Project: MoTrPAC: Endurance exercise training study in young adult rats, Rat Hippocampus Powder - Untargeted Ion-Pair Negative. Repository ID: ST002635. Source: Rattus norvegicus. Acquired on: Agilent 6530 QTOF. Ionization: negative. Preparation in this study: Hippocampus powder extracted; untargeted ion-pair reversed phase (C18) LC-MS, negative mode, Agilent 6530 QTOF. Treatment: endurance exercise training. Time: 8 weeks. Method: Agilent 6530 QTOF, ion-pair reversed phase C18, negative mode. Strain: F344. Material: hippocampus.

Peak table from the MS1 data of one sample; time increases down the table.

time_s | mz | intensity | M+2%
878 | 647.319 | 1.3e3 | -
878 | 512.307 | 1.2e3 | -
878 | 1088.018 | 1.1e3 | -
878 | 648.317 | 9.8e2 | -
878 | 787.598 | 9.5e2 | -
878 | 374.158 | 9.3e2 | -
879 | 1123.389 | 2.6e3 | -
879 | 586.326 | 2.2e3 | -
879 | 1164.039 | 1.5e3 | -
879 | 497.309 | 1.4e3 | -
879 | 551.321 | 1.3e3 | -
879 | 1069.026 | 1.1e3 | -
879 | 558.293 | 1.0e3 | -
880 | 362.186 | 2.5e3 | -
880 | 1086.030 | 1.1e3 | -
880 | 979.475 | 1.1e3 | -
881 | 646.321 | 2.5e3 | -
881 | 475.167 | 2.5e3 | -
881 | 302.164 | 2.2e3 | -
881 | 1070.194 | 2.2e3 | -
881 | 810.585 | 2.1e3 | -
881 | 353.195 | 1.8e3 | -
881 | 468.275 | 1.7e3 | -
881 | 822.022 | 1.4e3 | -
881 | 1106.030 | 1.4e3 | -
881 | 955.992 | 1.3e3 | -
881 | 323.168 | 1.2e3 | -
881 | 881.442 | 1.2e3 | -
881 | 560.144 | 1.2e3 | -
881 | 475.328 | 1.1e3 | -
881 | 483.119 | 1.1e3 | -
881 | 924.400 | 1.1e3 | -
881 | 607.374 | 1.0e3 | -
881 | 554.445 | 1.0e3 | -
881 | 986.234 | 9.9e2 | -
882 | 734.406 | 3.5e3 | -
882 | 494.289 | 3.2e3 | -
882 | 730.608 | 3.2e3 | -
882 | 570.321 | 2.5e3 | -
882 | 489.356 | 2.4e3 | -
882 | 731.297 | 1.6e3 | -
882 | 1124.010 | 1.4e3 | -
882 | 558.422 | 1.4e3 | -
882 | 565.326 | 1.3e3 | -
882 | 1098.013 | 1.1e3 | -
882 | 806.612 | 1.1e3 | -
882 | 667.612 | 1.1e3 | -
882 | 1052.008 | 9.9e2 | -
883 | 954.434 | 2.3e3 | -
883 | 1120.005 | 1.2e3 | -
883 | 1022.011 | 8.9e2 | -
884 | 728.265 | 2.5e3 | -
884 | 725.280 | 1.4e3 | -
884 | 526.311 | 1.2e3 | -
885 | 786.267 | 3.8e3 | -
885 | 783.291 | 3.3e3 | -
885 | 554.300 | 1.7e3 | -
885 | 497.315 | 1.6e3 | -
885 | 1185.076 | 1.5e3 | -
885 | 1130.148 | 1.5e3 | -
885 | 880.442 | 1.5e3 | -
885 | 868.267 | 1.4e3 | -
885 | 865.292 | 1.3e3 | -
885 | 787.608 | 1.1e3 | -
885 | 1100.018 | 1.1e3 | -
885 | 1154.044 | 1.1e3 | -
885 | 484.277 | 1.1e3 | -
885 | 728.641 | 1.1e3 | -
885 | 876.224 | 9.8e2 | -
885 | 956.212 | 8.9e2 | -
886 | 1015.133 | 2.7e3 | -
886 | 297.153 | 2.5e3 | -
886 | 507.272 | 1.9e3 | -
886 | 1040.035 | 1.8e3 | -
886 | 902.424 | 1.7e3 | -
886 | 485.276 | 1.6e3 | -
886 | 667.622 | 1.5e3 | -
886 | 1159.521 | 1.4e3 | -
886 | 1174.036 | 1.2e3 | -
886 | 1182.039 | 1.2e3 | -
886 | 823.608 | 1.1e3 | -
887 | 845.180 | 3.2e3 | -
887 | 930.154 | 2.7e3 | -
887 | 489.364 | 2.0e3 | -
887 | 967.462 | 1.7e3 | -
887 | 672.250 | 1.5e3 | -
887 | 1137.538 | 1.4e3 | -
887 | 491.326 | 1.2e3 | -
887 | 1181.500 | 1.2e3 | -
887 | 528.474 | 1.2e3 | -
887 | 811.599 | 9.4e2 | -
887 | 498.310 | 8.9e2 | -
888 | 727.643 | 2.2e3 | -
888 | 557.280 | 2.0e3 | -
888 | 894.457 | 1.8e3 | -
888 | 725.227 | 1.8e3 | -
888 | 996.737 | 1.5e3 | -
888 | 561.356 | 1.4e3 | -
888 | 911.762 | 1.3e3 | -
888 | 1052.436 | 1.0e3 | -
888 | 917.449 | 9.4e2 | -
888 | 1158.040 | 9.3e2 | -
888 | 660.339 | 9.2e2 | -
888 | 1188.045 | 9.1e2 | -
891 | 1038.399 | 1.1e3 | -
892 | 834.988 | 4.0e3 | -
892 | 507.236 | 3.4e3 | -
892 | 552.292 | 3.3e3 | -
892 | 730.566 | 2.8e3 | -
892 | 826.409 | 2.4e3 | -
892 | 495.298 | 1.8e3 | -
892 | 822.552 | 1.8e3 | -
892 | 953.423 | 1.7e3 | -
892 | 843.250 | 1.7e3 | -
892 | 581.077 | 1.6e3 | -
892 | 758.279 | 1.3e3 | -
892 | 928.221 | 1.3e3 | -
892 | 870.465 | 1.1e3 | -
892 | 592.349 | 1.0e3 | -
892 | 852.521 | 9.8e2 | -
892 | 652.330 | 9.6e2 | -
893 | 919.958 | 2.5e3 | -
893 | 1089.908 | 2.3e3 | -
893 | 691.245 | 2.1e3 | -
893 | 489.154 | 2.1e3 | -
893 | 667.577 | 1.9e3 | -
893 | 1174.878 | 1.8e3 | -
893 | 1005.938 | 1.2e3 | -
893 | 1133.938 | 9.8e2 | -
893 | 471.229 | 9.4e2 | -
893 | 659.296 | 8.9e2 | -
895 | 578.289 | 3.6e3 | -
895 | 575.331 | 2.9e3 | -
895 | 581.279 | 1.8e3 | -
895 | 496.106 | 1.5e3 | -
895 | 467.276 | 1.3e3 | -
895 | 1013.192 | 1.1e3 | -
895 | 751.020 | 9.8e2 | -
896 | 872.386 | 4.1e3 | 26
896 | 892.449 | 4.1e3 | -
896 | 949.096 | 3.9e3 | -
896 | 957.359 | 3.0e3 | -
896 | 1034.065 | 2.8e3 | -
896 | 688.235 | 2.7e3 | -
896 | 1119.037 | 2.4e3 | -
896 | 1039.960 | 2.1e3 | -
896 | 708.297 | 1.9e3 | -
896 | 1127.302 | 1.8e3 | -
896 | 1156.434 | 1.8e3 | -
896 | 1042.331 | 1.7e3 | -
896 | 977.419 | 1.5e3 | -
896 | 884.186 | 1.5e3 | -
896 | 773.205 | 1.5e3 | -
896 | 969.158 | 1.4e3 | -
896 | 130.935 | 1.4e3 | -
896 | 995.283 | 1.4e3 | -
896 | 823.550 | 1.2e3 | -
896 | 340.179 | 1.1e3 | -
896 | 1054.127 | 1.0e3 | -
896 | 955.907 | 9.7e2 | -
896 | 727.538 | 9.7e2 | -
896 | 756.158 | 9.4e2 | -
897 | 714.246 | 3.9e3 | -
897 | 1091.529 | 3.2e3 | -
897 | 597.261 | 3.1e3 | -
897 | 1025.486 | 2.5e3 | -
897 | 799.216 | 2.2e3 | -
897 | 493.303 | 1.7e3 | -
897 | 411.212 | 1.4e3 | -
897 | 1047.471 | 1.2e3 | -
897 | 1166.610 | 1.1e3 | -
897 | 561.317 | 9.3e2 | -
898 | 143.981 | 1.2e3 | -
899 | 691.255 | 3.4e3 | -
899 | 688.280 | 2.1e3 | -
901 | 1030.206 | 3.3e3 | -
901 | 1053.340 | 2.1e3 | -
901 | 776.278 | 2.0e3 | -
901 | 544.282 | 1.9e3 | -
901 | 688.322 | 1.8e3 | -
901 | 647.322 | 1.8e3 | -
901 | 955.975 | 1.4e3 | -
901 | 772.303 | 1.3e3 | -
901 | 1116.187 | 9.7e2 | -
901 | 666.296 | 9.3e2 | -
901 | 457.237 | 9.0e2 | -
902 | 496.311 | 3.8e3 | -
902 | 945.229 | 3.7e3 | -
902 | 570.288 | 2.7e3 | -
902 | 557.291 | 2.2e3 | -
902 | 312.172 | 1.4e3 | -
902 | 984.995 | 1.4e3 | -
902 | 558.294 | 1.4e3 | -
902 | 1033.987 | 1.3e3 | -
902 | 685.352 | 1.3e3 | -
902 | 471.264 | 1.2e3 | -
902 | 112.986 | 1.2e3 | -
902 | 939.478 | 9.1e2 | -
902 | 561.356 | 9.0e2 | -
903 | 578.345 | 3.9e3 | -
903 | 591.292 | 2.4e3 | -
903 | 362.235 | 2.1e3 | -
903 | 401.897 | 1.7e3 | -
903 | 882.531 | 1.6e3 | -
903 | 349.205 | 1.4e3 | -
903 | 849.201 | 1.3e3 | -
903 | 967.510 | 1.2e3 | -
903 | 836.254 | 1.1e3 | -
903 | 934.178 | 1.0e3 | -
904 | 594.132 | 3.2e3 | -
904 | 679.245 | 3.0e3 | -
904 | 337.205 | 2.6e3 | -
904 | 389.309 | 2.6e3 | -
904 | 568.255 | 2.1e3 | -
904 | 297.154 | 2.0e3 | -
904 | 570.327 | 1.9e3 | -
904 | 571.853 | 1.8e3 | -
904 | 679.306 | 1.8e3 | -
904 | 764.223 | 1.8e3 | -
904 | 491.322 | 1.6e3 | -
904 | 130.945 | 1.5e3 | -
904 | 1019.152 | 1.5e3 | -
904 | 1104.001 | 1.2e3 | -
904 | 378.241 | 1.1e3 | -
905 | 682.283 | 3.7e3 | -
905 | 59.015 | 3.6e3 | -
905 | 741.809 | 3.2e3 | -
905 | 911.763 | 2.7e3 | -
905 | 975.497 | 2.6e3 | -
905 | 1166.696 | 2.5e3 | -
905 | 1040.037 | 2.3e3 | -
905 | 849.063 | 2.2e3 | -
905 | 575.372 | 2.0e3 | -
905 | 667.624 | 1.8e3 | -
905 | 421.204 | 1.7e3 | -
905 | 1019.021 | 1.7e3 | -
905 | 472.004 | 1.5e3 | -
905 | 934.041 | 1.4e3 | -
905 | 731.621 | 1.4e3 | -
905 | 937.212 | 1.3e3 | -
905 | 653.228 | 1.2e3 | -
905 | 1188.980 | 1.1e3 | -
905 | 852.236 | 9.7e2 | -
905 | 481.122 | 9.3e2 | -
906 | 996.741 | 2.9e3 | -
906 | 1081.718 | 2.6e3 | -
906 | 764.087 | 2.3e3 | -
906 | 493.338 | 2.2e3 | -
906 | 656.830 | 2.1e3 | -
906 | 767.258 | 1.7e3 | -
906 | 342.265 | 1.7e3 | -
906 | 231.944 | 1.6e3 | -
906 | 727.373 | 1.6e3 | -
906 | 671.353 | 1.2e3 | -
906 | 787.609 | 1.2e3 | -
906 | 571.394 | 1.0e3 | -
906 | 648.327 | 1.0e3 | -
906 | 503.205 | 9.9e2 | -
906 | 566.099 | 9.3e2 | -
906 | 584.346 | 8.9e2 | -
909 | 568.309 | 1.2e3 | -
910 | 568.269 | 1.4e3 | -
911 | 657.276 | 1.1e3 | -
912 | 470.263 | 2.5e3 | -
912 | 570.330 | 2.3e3 | -
912 | 604.406 | 1.5e3 | -
912 | 231.944 | 1.2e3 | -
912 | 779.410 | 1.2e3 | -
912 | 502.295 | 9.0e2 | -
913 | 826.787 | 2.9e3 | -
913 | 656.833 | 2.9e3 | -
913 | 911.764 | 2.9e3 | -
913 | 996.741 | 2.8e3 | -
913 | 1166.697 | 2.5e3 | -
913 | 432.216 | 2.0e3 | -
913 | 568.324 | 1.9e3 | -
913 | 971.188 | 1.3e3 | -
913 | 787.612 | 1.3e3 | -
913 | 401.898 | 1.2e3 | -
913 | 486.876 | 1.2e3 | -
913 | 112.986 | 1.1e3 | -
913 | 566.347 | 1.1e3 | -
913 | 1038.015 | 1.0e3 | -
914 | 527.337 | 3.7e3 | -
914 | 924.371 | 2.5e3 | -
914 | 469.284 | 2.1e3 | -
914 | 716.255 | 2.1e3 | -
914 | 425.259 | 2.1e3 | -
914 | 801.233 | 1.8e3 | -
914 | 886.211 | 1.8e3 | -
914 | 494.333 | 1.5e3 | -
914 | 458.350 | 1.5e3 | -
914 | 723.380 | 1.2e3 | -
914 | 611.273 | 1.2e3 | -
914 | 728.595 | 1.1e3 | -
914 | 718.414 | 1.1e3 | -
914 | 556.982 | 1.0e3 | -
914 | 729.394 | 9.9e2 | -
915 | 1008.225 | 3.8e3 | -
915 | 673.369 | 3.4e3 | -
915 | 563.271 | 3.2e3 | -
915 | 1093.202 | 3.0e3 | -
915 | 1104.685 | 2.4e3 | -
915 | 481.330 | 2.2e3 | -
915 | 648.249 | 2.2e3 | -
915 | 760.429 | 1.8e3 | -
915 | 513.311 | 1.6e3 | -
915 | 540.345 | 1.5e3 | -
915 | 607.336 | 1.4e3 | -
915 | 903.180 | 1.4e3 | -
915 | 543.327 | 1.4e3 | -
915 | 141.018 | 1.3e3 | -
915 | 586.345 | 1.3e3 | -
915 | 1189.665 | 1.2e3 | -
915 | 1056.168 | 1.2e3 | -
915 | 747.347 | 1.2e3 | -
915 | 1141.141 | 1.1e3 | -
915 | 737.396 | 1.0e3 | -
915 | 475.330 | 9.3e2 | -
916 | 622.233 | 2.5e3 | -
916 | 549.319 | 2.4e3 | -
916 | 670.393 | 1.7e3 | -
916 | 613.289 | 1.7e3 | -
916 | 652.383 | 1.4e3 | -
916 | 792.188 | 1.4e3 | -
916 | 628.364 | 1.2e3 | -
916 | 999.642 | 1.2e3 | -
916 | 689.401 | 1.1e3 | -
916 | 506.326 | 1.1e3 | -
916 | 1026.317 | 1.1e3 | -
916 | 783.244 | 1.0e3 | -
916 | 566.503 | 8.9e2 | -
917 | 529.314 | 3.5e3 | -
917 | 684.409 | 2.9e3 | -
917 | 707.211 | 1.8e3 | -
917 | 1153.167 | 1.6e3 | -
917 | 1019.650 | 1.6e3 | -
917 | 877.167 | 9.4e2 | -
917 | 1022.667 | 9.1e2 | -
918 | 728.279 | 3.4e3 | -
918 | 718.353 | 3.4e3 | -
918 | 534.282 | 2.5e3 | -
918 | 1032.588 | 2.2e3 | -
918 | 1117.564 | 1.8e3 | -
918 | 528.474 | 1.7e3 | -
918 | 530.308 | 1.7e3 | -
918 | 312.176 | 1.6e3 | -
918 | 1023.645 | 1.5e3 | 38
918 | 806.502 | 1.4e3 | -
918 | 1126.610 | 1.1e3 | -
918 | 984.212 | 1.1e3 | -
918 | 1041.635 | 1.1e3 | -
918 | 616.284 | 1.0e3 | -
919 | 438.295 | 3.4e3 | -
919 | 1134.657 | 3.4e3 | -
919 | 389.309 | 2.9e3 | -
919 | 950.386 | 2.9e3 | -
919 | 806.305 | 2.8e3 | -
919 | 227.202 | 2.7e3 | -
919 | 970.135 | 2.2e3 | -
919 | 803.329 | 1.9e3 | -
919 | 820.518 | 1.5e3 | -
919 | 441.204 | 1.4e3 | -
919 | 891.283 | 1.2e3 | -
919 | 769.420 | 9.1e2 | -
920 | 724.302 | 4.0e3 | -
920 | 1131.681 | 2.4e3 | -
920 | 309.204 | 1.4e3 | -
920 | 807.508 | 1.3e3 | -
920 | 529.476 | 1.1e3 | -
920 | 541.333 | 1.1e3 | -
920 | 1068.651 | 1.0e3 | -
920 | 472.236 | 9.9e2 | -
920 | 1058.258 | 8.9e2 | -
921 | 461.291 | 2.0e3 | -
921 | 351.222 | 1.9e3 | -
921 | 894.256 | 1.7e3 | -
921 | 1152.625 | 1.0e3 | -
921 | 976.258 | 1.0e3 | -
922 | 1152.163 | 4.1e3 | -
922 | 281.249 | 3.1e3 | -
922 | 1045.667 | 2.7e3 | 28
922 | 143.991 | 2.6e3 | -
922 | 809.281 | 2.3e3 | -
922 | 485.282 | 1.7e3 | -
922 | 713.401 | 1.6e3 | -
922 | 569.343 | 1.3e3 | -
922 | 1023.486 | 1.0e3 | -
922 | 699.386 | 1.0e3 | -
922 | 982.666 | 9.3e2 | -
923 | 1030.352 | 3.6e3 | 19
923 | 572.317 | 3.0e3 | -
923 | 1067.651 | 1.6e3 | -
923 | 506.290 | 1.6e3 | -
923 | 1052.334 | 1.4e3 | 55
923 | 742.271 | 1.3e3 | -
923 | 608.354 | 9.8e2 | -
924 | 560.298 | 3.2e3 | -
924 | 1058.605 | 2.3e3 | -
924 | 733.228 | 2.3e3 | -
